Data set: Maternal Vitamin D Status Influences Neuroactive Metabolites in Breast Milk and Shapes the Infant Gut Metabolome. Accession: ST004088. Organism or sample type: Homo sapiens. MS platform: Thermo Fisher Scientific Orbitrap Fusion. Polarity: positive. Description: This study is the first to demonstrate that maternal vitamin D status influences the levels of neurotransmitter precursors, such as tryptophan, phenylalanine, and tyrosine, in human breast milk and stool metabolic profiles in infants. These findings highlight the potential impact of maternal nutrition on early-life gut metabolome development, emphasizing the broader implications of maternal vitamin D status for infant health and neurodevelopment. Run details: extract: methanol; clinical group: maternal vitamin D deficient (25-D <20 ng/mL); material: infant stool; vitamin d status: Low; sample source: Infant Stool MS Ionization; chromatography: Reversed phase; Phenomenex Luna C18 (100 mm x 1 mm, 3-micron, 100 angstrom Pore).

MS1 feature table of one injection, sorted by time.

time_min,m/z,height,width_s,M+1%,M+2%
27.23,465.3782,4.3e4,10,31,-
27.23,438.3787,3.7e4,11,31,-
27.24,112.0180,1.0e5,12,-,-
27.24,146.9803,8.5e4,22,-,-
27.24,371.3287,5.8e4,13,-,-
27.24,311.2944,5.2e4,10,25,-
27.24,421.3522,4.1e4,11,-,-
27.24,443.3340,6.1e4,11,26,-
27.24,207.1241,2.8e4,221,-,-
27.24,371.3327,2.4e4,14,-,-
27.28,371.2988,2.4e4,4,25,-
27.30,147.9311,6.9e4,25,-,-
27.33,399.3080,5.1e4,8,23,-
27.33,149.9308,6.4e4,25,-,-
27.34,394.3526,3.6e4,8,24,-
27.34,434.3009,2.7e4,10,23,17
27.35,377.3259,5.6e4,10,25,-
27.35,355.2820,4.2e4,10,22,-
27.35,333.2999,4.0e4,12,-,-
27.35,350.3265,2.3e4,10,24,-
27.39,289.2737,1.7e4,12,-,-
27.44,237.1287,1.6e4,12,-,-
27.46,236.1299,8.4e4,16,29,-
27.46,214.6189,2.1e4,9,-,-
27.47,643.5865,1.1e5,7,49,9
27.47,524.3823,1.0e5,8,58,-
27.47,625.5576,9.8e4,4,46,9
27.47,360.2419,6.6e4,10,39,-
27.47,547.4388,5.6e4,5,31,-
27.47,129.0546,5.1e4,14,-,-
27.47,434.3011,4.3e4,7,-,-
27.47,239.2369,3.3e4,13,18,-
27.47,257.2475,2.9e4,5,-,-
27.47,190.0009,2.6e4,16,-,-
27.47,641.5708,2.5e4,6,-,-
27.47,357.7457,1.6e4,9,36,-
27.49,641.4781,1.6e4,4,59,-
27.53,255.6455,2.3e4,13,-,-
27.60,540.5346,1.1e5,7,-,-
27.60,146.9803,8.5e4,3,-,-
27.60,548.4413,1.8e4,3,-,-
27.64,149.9307,6.3e4,5,4,-
27.64,111.5220,2.1e4,24,-,-
27.66,541.5381,4.2e4,8,-,-
27.66,166.0975,1.8e4,139,-,-
27.69,173.0784,3.3e4,182,12,-
27.69,147.9311,6.6e4,15,-,-
27.72,361.1672,3.8e4,8,23,48
27.72,199.1805,1.7e4,33,-,-
27.73,146.9803,9.7e4,13,-,-
27.73,129.0546,4.6e4,12,-,-
27.73,339.3452,2.7e4,5,-,-
27.73,305.2475,1.6e4,8,26,-
27.74,100.5100,3.8e4,15,-,-
27.76,195.1227,3.2e4,54,-,-
27.76,532.4099,1.8e4,6,-,-
27.80,139.9879,1.2e5,6,-,-
27.80,112.0180,6.6e4,7,-,-
27.83,235.6339,4.0e4,11,-,-
27.87,359.2443,1.0e5,9,46,-
27.87,524.3825,4.1e4,7,73,-
27.87,190.0009,2.0e4,11,-,-
27.87,236.1299,6.0e4,12,26,-
27.87,360.2420,4.2e4,9,-,-
27.87,255.6455,1.9e4,10,-,-
27.90,239.2369,2.2e4,12,21,-
27.90,604.4854,8.1e4,9,-,-
27.90,146.9803,8.1e4,2,-,-
27.90,637.3045,6.9e4,8,41,-
27.90,533.3870,1.9e4,3,-,-
27.90,371.3267,1.8e4,7,-,-
27.90,642.5740,1.7e4,4,-,-
27.90,257.2475,1.7e4,9,-,-
27.90,360.7436,1.6e4,10,-,-
27.93,139.9879,1.0e5,14,-,-
27.93,625.5577,1.0e5,5,-,-
27.93,639.5554,4.7e4,7,-,-
27.94,573.4544,2.0e4,9,-,-
27.94,605.4258,1.8e4,9,-,-
27.95,475.3995,4.1e4,7,34,-
27.95,371.3288,2.2e4,5,-,-
27.95,617.4803,1.7e4,5,-,-
27.96,353.2663,6.5e4,5,23,-
27.96,603.4921,1.2e5,9,-,-
27.96,338.3417,1.1e5,45,-,-
27.96,428.3158,7.8e4,5,30,4
27.96,626.5608,4.3e4,5,-,-
27.96,129.0546,3.9e4,13,-,-
27.96,566.5502,2.0e4,5,39,-
27.96,640.5581,2.0e4,8,-,-
27.96,641.4778,1.9e4,5,57,-
27.96,645.5924,1.8e4,5,-,-
27.96,457.3706,1.7e4,6,-,-
27.97,357.3000,1.3e5,5,28,3
27.97,188.9577,8.5e4,160,5,-
27.97,147.9311,7.0e4,4,-,-
27.97,394.3315,5.5e4,5,29,-
27.97,531.4077,4.6e4,9,38,15
27.97,529.4282,3.3e4,5,53,12
27.97,114.0914,3.2e4,75,-,-
27.97,641.5709,3.1e4,9,-,-
27.99,371.3005,2.2e4,13,-,-
28.02,111.0203,9.1e4,1,-,-
28.04,147.9311,7.1e4,68,-,-
28.05,190.9573,8.1e4,210,7,-
28.05,149.9308,7.4e4,66,-,-
28.05,416.3733,5.0e4,5,27,-
28.05,281.2475,2.3e4,13,27,-
28.05,130.1591,1.9e4,66,-,-
28.05,146.9803,8.1e4,9,-,-
28.06,371.3007,2.2e4,10,-,-
28.08,337.1672,4.2e4,13,22,42
28.08,622.6124,1.6e4,8,-,-
28.08,354.3367,1.6e4,11,-,-
28.09,146.9803,8.3e4,3,-,-
28.12,129.0546,3.5e4,3,-,-
28.13,146.9803,8.0e4,8,-,-
28.14,139.9879,8.9e4,8,-,-
28.16,338.2688,1.7e4,2,-,-
28.22,247.2420,1.1e5,7,19,-
28.22,628.4983,5.2e4,10,-,-
28.22,413.3236,2.3e4,9,-,-
28.22,633.4537,7.8e4,8,40,7
28.22,337.2713,3.9e4,6,18,-
28.22,649.4276,2.0e4,6,-,-
28.25,129.0546,2.4e4,4,-,-
28.26,146.9803,7.7e4,3,-,-
28.26,316.2927,6.6e4,8,11,-
28.26,611.4719,5.4e4,9,37,12
28.26,629.5016,2.2e4,10,-,-
28.27,297.2883,4.7e4,8,-,-
28.31,111.0204,1.2e5,3,-,-
28.31,146.9803,8.0e4,2,-,-
28.32,589.4279,9.4e4,10,38,-
28.32,381.3151,2.4e4,15,-,-
28.33,584.4726,8.2e4,9,33,7
28.33,567.4460,7.6e4,9,37,7
28.33,129.0546,2.5e4,3,-,-
28.33,605.4019,2.4e4,9,38,-
28.36,227.6268,2.9e4,6,-,-
28.38,146.9803,9.7e4,5,-,-
28.38,111.5220,2.0e4,5,-,-
28.38,371.3012,1.8e4,8,-,-
28.39,112.0180,5.8e4,18,-,-
28.39,129.0546,3.0e4,7,-,-
28.43,523.4202,1.3e5,7,36,7
28.43,540.4467,1.2e5,8,30,6
28.43,139.9879,1.0e5,5,-,-
28.43,356.3159,5.5e4,6,29,-
28.43,428.3158,3.1e4,4,27,-
28.43,561.3759,3.1e4,4,29,-
28.43,394.3315,2.4e4,5,-,-
28.43,573.4544,2.1e4,2,-,-
28.43,629.5166,1.6e4,2,-,-
28.46,146.9803,8.6e4,4,-,-
28.51,517.3498,1.7e4,4,-,-
28.52,547.4389,1.1e5,8,37,8
28.52,479.3940,1.1e5,11,-,-
28.52,496.4206,7.2e4,12,-,-
28.53,160.0969,2.0e4,7,-,-
28.54,480.3974,3.2e4,11,-,-
28.55,529.4280,2.7e4,4,34,-
28.55,129.0546,2.7e4,6,-,-
28.55,641.5709,2.7e4,8,-,-
28.55,497.4239,2.3e4,8,-,-
28.55,605.4260,2.1e4,7,-,-
28.55,641.4778,1.8e4,4,59,-
28.55,524.4519,1.8e4,8,39,-
28.55,279.2318,1.5e4,7,-,-
28.57,188.9577,6.5e4,27,-,-
28.59,435.3679,1.2e5,8,25,5
28.59,452.3944,8.5e4,8,28,-
28.59,639.5554,3.4e4,8,53,-
28.59,641.4779,2.0e4,3,-,-
28.59,393.2094,1.9e4,8,-,-
28.59,617.4801,1.8e4,8,48,-
28.59,345.3000,1.6e4,5,-,-
28.59,533.3868,1.6e4,8,37,-
28.59,642.5738,1.5e4,8,-,-
28.60,573.4544,1.9e4,8,51,-
28.61,413.3237,1.3e5,4,28,-
28.61,644.5894,5.3e4,8,-,-
28.61,531.4076,4.4e4,8,-,-
28.61,299.2580,4.4e4,4,-,-
28.61,475.3995,2.9e4,8,31,-
28.61,480.4257,2.3e4,6,-,-
28.61,436.3995,2.2e4,4,-,-
28.61,330.3003,1.9e4,9,26,-
28.61,414.3036,1.5e4,6,-,-
28.61,146.9803,1.1e5,15,-,-
28.61,603.4921,1.0e5,8,-,-
28.61,408.3683,5.6e4,5,27,-
28.61,327.2894,4.3e4,3,21,-
28.61,392.3451,3.2e4,6,15,-
28.61,438.4668,1.9e4,8,-,-
28.67,369.2976,9.7e4,5,20,11
28.67,347.3156,7.4e4,4,25,-
28.67,639.5554,2.8e4,3,-,-
28.67,129.0546,2.3e4,4,-,-
28.67,335.2557,6.0e4,9,23,-
28.67,303.2893,3.5e4,5,19,-
28.67,364.3421,3.4e4,4,25,-
28.67,435.2951,2.9e4,5,-,-
28.67,573.4544,1.7e4,3,-,-
28.67,532.4100,1.6e4,4,-,-
28.69,111.0203,1.3e5,5,-,-
28.75,217.1047,6.2e4,36,-,-
28.75,604.4853,6.0e4,3,-,-
28.75,639.5556,2.7e4,3,-,-
28.75,129.0546,2.3e4,5,-,-
28.75,550.6283,2.0e4,4,-,-
28.75,438.4668,1.7e4,4,-,-
28.75,532.4100,1.5e4,2,-,-
28.80,112.0180,5.7e4,26,-,-
28.80,100.5100,2.2e4,3,-,-
28.85,146.9804,9.6e4,4,-,-
28.85,111.0205,6.5e4,2,-,-
28.85,382.3316,2.6e4,8,-,-
28.86,100.5100,2.2e4,10,-,-
28.89,146.9803,9.5e4,3,-,-
28.91,111.0203,1.2e5,3,-,-
28.91,149.9308,5.0e4,43,-,-
28.91,121.9662,3.4e4,180,-,-
28.91,173.0785,2.8e4,41,-,-
28.91,182.0093,2.3e4,144,12,-
28.91,129.0546,2.3e4,8,-,-
28.91,550.6284,2.1e4,4,-,-
28.91,639.5556,2.0e4,6,-,-
28.92,139.9879,8.7e4,7,-,-
28.96,146.9803,1.1e5,6,-,-
28.96,111.0203,1.0e5,6,-,-
28.96,121.9662,3.0e4,15,-,-
28.96,129.0546,1.5e4,3,-,-
29.04,404.3159,2.3e4,6,-,-
29.06,146.9803,1.0e5,4,-,-
29.07,100.5100,2.6e4,3,-,-
29.09,146.9803,8.8e4,2,-,-
29.10,100.5101,1.7e4,4,-,-
29.11,129.0546,1.6e4,12,-,-
29.12,139.9879,8.3e4,6,-,-
29.12,146.9803,7.7e4,5,-,-
29.12,141.9833,3.5e4,7,-,-
29.12,370.3316,3.2e4,6,-,-
29.12,393.2095,2.3e4,8,-,-
29.12,621.4331,1.5e4,3,-,-
29.13,111.0203,8.5e4,5,-,-
29.18,409.2714,3.2e4,6,36,-
29.18,438.4668,2.8e4,5,37,-
29.18,404.3159,2.6e4,3,-,-
29.18,642.4804,2.4e4,5,-,-
29.18,636.5227,2.1e4,5,-,-
29.18,441.2975,1.7e4,7,-,-
29.18,297.2788,6.0e4,12,-,-
29.21,603.4822,9.4e4,6,50,-
29.21,587.4642,7.1e4,2,37,-
29.21,641.4779,4.9e4,5,-,-
29.21,529.4283,4.6e4,2,45,-
29.21,641.5712,3.8e4,2,43,-
29.21,443.2048,3.0e4,3,-,-
29.21,488.3944,2.9e4,3,46,-
29.21,639.4952,2.8e4,2,45,-
29.21,637.3913,2.7e4,6,46,-
29.21,639.5554,2.7e4,2,46,-
29.21,582.5088,2.6e4,2,50,-
29.21,634.5397,2.2e4,2,44,-
29.21,470.4202,2.1e4,5,37,-
29.21,559.4330,2.1e4,2,38,-
29.21,617.4802,2.1e4,2,50,-
29.21,444.4046,2.0e4,5,-,-
29.21,613.4795,1.9e4,2,56,-
29.21,530.4776,1.9e4,2,36,-
29.21,615.4644,1.8e4,2,-,-
29.21,495.4405,1.6e4,2,-,-
29.21,533.3869,1.5e4,4,36,-
29.22,338.3417,1.4e5,2,26,-
29.22,311.2945,9.0e4,3,20,-
29.22,395.2203,6.7e4,2,24,32
29.22,419.3155,5.4e4,3,33,-
29.22,283.2632,5.0e4,10,25,-
29.22,561.4488,4.4e4,2,36,-
29.22,435.2952,3.9e4,3,-,-
29.22,531.4078,3.5e4,6,-,-
29.22,174.0761,2.9e4,10,-,-
29.22,195.0877,2.6e4,5,-,-
29.22,563.4665,2.5e4,2,32,-
29.22,384.3472,2.1e4,2,28,-
29.22,475.3996,2.0e4,2,27,-
29.22,129.0546,2.0e4,5,-,-
29.22,392.2877,1.8e4,9,-,-
29.22,527.4306,1.8e4,2,-,-
29.22,128.0706,1.6e4,10,-,-
29.22,591.4977,1.6e4,2,-,-
29.22,147.0652,1.6e4,23,-,-
29.22,399.3469,1.6e4,2,35,-
29.22,608.5246,1.5e4,2,-,-
29.26,426.3582,2.2e4,6,-,-
29.26,527.4308,1.9e4,6,37,-
29.27,124.0869,8.6e4,2,-,-
29.27,495.4407,1.7e4,8,-,-
29.32,186.2217,1.9e4,13,-,-
29.32,434.3009,7.6e4,6,-,-
29.32,458.3839,5.0e4,7,22,-
29.32,536.4366,4.6e4,8,20,-
29.32,502.4101,3.2e4,7,37,-
29.32,559.4331,2.2e4,7,-,-
29.32,550.6284,2.0e4,7,-,-
29.32,533.3869,1.9e4,8,-,-
29.32,636.5227,1.9e4,6,47,-
29.32,562.4522,1.7e4,4,-,-
29.32,530.4308,1.7e4,8,-,-
29.32,467.4457,1.6e4,5,-,-
29.32,274.2740,1.5e4,5,-,-
29.34,132.1019,3.0e4,6,-,-
29.34,118.0863,1.8e4,2,-,-
29.35,430.3316,6.6e4,5,32,-
29.35,388.3422,5.8e4,8,25,-
29.35,339.2871,5.7e4,4,26,-
29.35,641.4782,5.2e4,8,46,-
29.35,317.3051,5.0e4,5,-,-
29.35,228.1958,3.7e4,22,-,-
29.35,409.2715,3.5e4,6,-,-
29.35,629.4645,2.6e4,4,34,-
29.35,470.4203,2.2e4,8,-,-
29.35,613.4797,2.1e4,7,-,-
29.39,111.0203,6.8e4,2,-,-
29.40,621.4332,1.9e4,7,-,-
29.40,441.2975,1.7e4,4,-,-
29.40,559.4331,1.5e4,2,-,-
29.42,112.0180,5.4e4,5,-,-
29.42,100.5100,2.6e4,5,-,-
29.44,647.4698,4.8e4,11,33,-
29.45,146.9803,7.2e4,4,-,-
29.45,147.9311,4.7e4,22,-,-
29.45,173.0785,1.7e4,9,-,-
29.45,156.9907,1.9e4,8,-,-
29.46,111.0204,1.0e5,4,-,-
29.49,642.5143,2.0e4,13,-,-
29.50,397.3506,2.3e4,7,-,-
29.54,149.9308,6.1e4,117,-,-
29.56,147.9311,6.7e4,24,-,-
29.56,317.3050,3.4e4,7,30,-
29.56,132.1019,2.1e4,4,-,-
29.57,643.5867,9.0e4,4,48,8
29.57,283.2632,7.9e4,8,21,-
29.57,396.3472,7.2e4,13,-,-
29.57,417.3767,4.8e4,4,14,-
29.57,382.2049,3.2e4,8,-,-
29.57,641.5710,2.4e4,4,43,-
29.57,598.4883,2.3e4,5,-,-
29.57,195.0877,2.2e4,10,-,-
29.57,617.4805,2.1e4,4,-,-
29.57,563.4665,2.0e4,4,34,-
29.57,427.3781,1.8e4,13,-,-
29.57,129.0546,1.8e4,4,-,-
29.57,381.2128,1.7e4,4,-,-
29.57,530.4777,1.6e4,5,52,-
29.58,174.0761,2.3e4,12,-,-
29.58,128.0707,1.6e4,11,-,-
29.58,502.4102,1.6e4,4,32,-
29.58,257.2111,1.6e4,4,-,-
29.59,535.4331,1.2e5,4,38,-
29.59,380.2093,6.2e4,4,-,-
29.59,587.4642,5.8e4,4,39,-
29.59,603.4434,5.4e4,4,35,6
29.59,419.3155,3.7e4,6,28,-
29.59,529.4282,3.3e4,4,39,-
29.59,561.4487,3.2e4,4,42,-
29.59,559.4328,2.9e4,3,-,-
29.59,458.3839,2.9e4,6,28,-
29.59,339.3451,2.7e4,4,-,-
29.59,582.5088,2.7e4,4,37,-
29.59,639.4951,2.5e4,4,59,-
29.59,495.4405,2.4e4,4,45,-
29.59,553.4464,2.3e4,3,39,-
29.59,488.3944,2.2e4,4,29,-
29.59,634.5398,2.2e4,3,48,-
29.59,313.2736,2.2e4,4,-,-
29.59,613.4794,2.0e4,4,-,-
29.59,265.2526,1.9e4,4,26,-
29.59,581.4618,1.7e4,6,24,-
29.59,366.3003,1.7e4,4,-,-
29.59,426.3581,1.7e4,4,-,-
29.59,443.2048,1.6e4,4,-,-
29.62,188.9577,7.8e4,81,-,-
29.62,132.1019,2.4e4,4,-,-
29.69,641.4780,6.9e4,17,-,-
29.69,129.0546,1.8e4,19,-,-
29.70,559.4177,8.2e4,8,32,-
29.70,434.3012,4.6e4,12,-,-
29.70,284.2948,3.7e4,5,-,-
29.70,554.4623,3.2e4,4,34,-
29.70,537.4366,2.6e4,4,-,-
29.70,575.3916,1.6e4,8,31,-
29.76,146.9803,7.8e4,4,-,-
29.76,342.3084,2.5e4,8,-,-
29.76,493.4097,1.7e4,10,-,-
29.77,112.0180,4.9e4,5,-,-
29.77,100.5101,2.3e4,4,-,-
29.77,441.2974,1.6e4,12,30,-
29.82,510.4362,2.8e4,9,26,-
